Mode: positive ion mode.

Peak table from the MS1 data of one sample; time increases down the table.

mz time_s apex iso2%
606.599 1002 3.5e1 -
602.567 1002 2.5e1 -
574.537 1002 1.9e1 -
589.565 1002 1.9e1 -
399.309 1002 1.8e1 -
583.611 1002 1.4e1 -
647.632 1002 1.4e1 -
124.092 1002 1.3e1 -
552.555 1002 2.9e1 -
688.672 1002 2.1e1 -
265.971 1002 1.5e1 -
539.540 1002 1.3e1 -
145.980 1002 1.0e1 -
618.598 1003 3.2e1 -
582.595 1003 2.7e1 -
551.537 1003 1.6e1 -
653.686 1003 1.3e1 -
186.985 1003 7.5e0 -
658.628 1003 1.7e1 -
615.548 1003 1.6e1 -
606.590 1004 3.7e1 -
540.550 1004 3.1e1 -
184.986 1004 1.7e1 -
674.676 1004 1.5e1 -
638.670 1004 1.4e1 -
572.502 1004 1.4e1 -
670.607 1004 1.2e1 -
676.683 1004 1.8e1 -
629.580 1004 1.5e1 -
560.527 1004 1.3e1 -
338.349 1005 3.5e1 -
578.573 1005 2.8e1 -
567.573 1005 2.0e1 -
103.954 1005 1.6e1 -
646.624 1005 2.1e1 -
534.500 1005 2.0e1 -
173.084 1005 1.4e1 -
102.095 1005 1.4e1 -
823.686 1005 8.1e0 -
495.471 1005 5.1e0 -
592.586 1006 3.8e1 -
555.575 1006 1.5e1 -
730.724 1006 1.2e1 -
634.628 1006 3.6e1 -
562.525 1006 1.9e1 -
112.019 1006 1.7e1 -
523.485 1006 1.3e1 -
673.656 1006 9.1e0 -
591.562 1007 2.2e1 -
512.508 1007 2.2e1 -
521.155 1007 1.9e1 -
702.706 1007 1.6e1 -
143.964 1007 1.1e1 -
506.465 1007 9.1e0 -
549.492 1007 2.0e1 -
532.493 1007 1.4e1 -
575.421 1007 1.2e1 -
566.195 1008 2.2e1 -
667.604 1008 1.1e1 -
503.105 1008 1.0e1 -
142.102 1008 6.1e0 -
622.627 1008 3.8e1 -
632.603 1008 2.8e1 -
792.701 1008 1.5e1 -
422.362 1008 7.1e0 -
552.545 1009 3.0e1 -
595.596 1009 2.6e1 -
577.556 1009 2.1e1 -
645.592 1009 1.7e1 -
522.488 1009 1.7e1 -
331.215 1009 9.2e0 -
683.652 1009 8.1e0 -
548.522 1009 2.7e1 -
610.616 1009 2.6e1 -
565.541 1009 2.0e1 -
600.534 1009 1.9e1 -
559.089 1009 8.1e0 -
590.566 1010 2.9e1 -
562.535 1010 2.9e1 -
603.558 1010 2.5e1 -
215.124 1010 2.0e1 -
261.151 1010 9.1e0 -
664.664 1010 3.2e1 -
538.543 1010 3.0e1 -
530.476 1010 8.1e0 -
414.278 1011 2.9e1 -
149.935 1011 1.0e1 -
554.563 1011 2.9e1 -
536.518 1011 2.3e1 -
217.109 1011 2.2e1 -
540.562 1011 1.9e1 -
617.591 1011 1.8e1 -
649.658 1011 1.6e1 -
587.544 1011 1.6e1 -
716.676 1012 2.0e1 -
103.959 1012 2.0e1 -
534.505 1012 1.9e1 -
656.619 1012 1.9e1 -
645.623 1012 1.8e1 -
508.474 1012 1.2e1 -
466.422 1012 6.1e0 -
580.584 1012 3.7e1 -
576.540 1012 3.3e1 -
550.540 1012 3.0e1 -
607.611 1012 2.2e1 -
704.716 1012 2.0e1 -
551.527 1012 1.9e1 -
136.022 1012 1.0e1 -
566.574 1013 3.7e1 -
660.665 1013 2.6e1 -
631.603 1013 1.8e1 -
129.989 1013 1.6e1 -
718.753 1013 1.6e1 -
157.090 1013 1.3e1 -
170.096 1013 1.1e1 -
616.571 1013 3.0e1 -
124.087 1013 1.0e1 -
578.559 1014 3.2e1 -
536.524 1014 2.6e1 -
621.610 1014 2.2e1 -
670.645 1014 1.8e1 -
702.671 1014 1.8e1 -
710.648 1014 1.2e1 -
564.538 1014 2.8e1 -
443.337 1014 2.1e1 -
635.632 1014 1.9e1 -
524.522 1014 1.8e1 -
546.508 1014 1.7e1 -
583.606 1014 1.2e1 -
520.484 1014 1.0e1 -
715.187 1014 6.1e0 -
594.602 1015 4.4e1 -
590.576 1015 3.2e1 -
552.550 1015 3.2e1 -
568.581 1015 3.1e1 -
182.194 1015 2.6e1 -
611.635 1015 1.4e1 -
597.626 1015 1.4e1 -
391.294 1015 3.9e1 -
632.615 1015 3.3e1 -
648.643 1015 3.1e1 -
646.616 1015 3.0e1 -
605.569 1015 2.8e1 -
615.546 1015 2.1e1 -
149.026 1016 1.7e1 -
658.625 1016 1.6e1 -
718.711 1016 1.5e1 -
662.645 1016 2.8e1 -
567.578 1016 1.9e1 -
797.668 1016 1.8e1 -
662.663 1017 2.3e1 -
540.549 1017 2.0e1 -
580.570 1017 2.6e1 -
256.233 1017 1.9e1 -
589.532 1017 1.5e1 -
627.551 1018 2.4e1 -
211.175 1018 4.2e1 -
352.329 1018 2.6e1 -
601.558 1018 2.3e1 -
248.169 1018 1.9e1 -
641.578 1018 1.8e1 -
531.405 1018 1.6e1 -
704.711 1018 1.5e1 -
431.335 1019 4.3e1 -
282.284 1019 3.7e1 -
173.136 1019 2.4e1 -
636.676 1019 1.7e1 -
685.637 1019 1.0e1 -
384.353 1019 3.7e1 -
198.188 1019 3.3e1 -
677.162 1019 2.1e1 -
267.185 1020 4.1e1 -
242.214 1020 2.8e1 -
248.164 1020 2.7e1 -
209.161 1021 3.5e1 -
109.102 1021 1.4e1 -
175.151 1021 4.2e1 -
615.578 1021 2.1e1 -
670.634 1022 1.4e1 -
562.540 1022 2.9e1 -
628.564 1022 2.5e1 -
487.366 1022 2.3e1 -
635.622 1022 2.1e1 -
714.679 1022 1.4e1 -
520.480 1023 1.7e1 -
326.887 1023 6.1e0 -
593.586 1023 2.5e1 -
686.660 1023 2.2e1 -
588.564 1023 2.2e1 -
521.483 1023 1.8e1 -
587.531 1023 1.8e1 -
392.285 1023 1.6e1 -
622.626 1024 4.0e1 -
566.564 1024 3.9e1 -
526.526 1024 2.4e1 -
667.669 1024 1.8e1 -
536.169 1024 1.5e1 -
585.507 1024 1.4e1 -
136.024 1024 1.1e1 -
146.985 1024 3.7e1 -
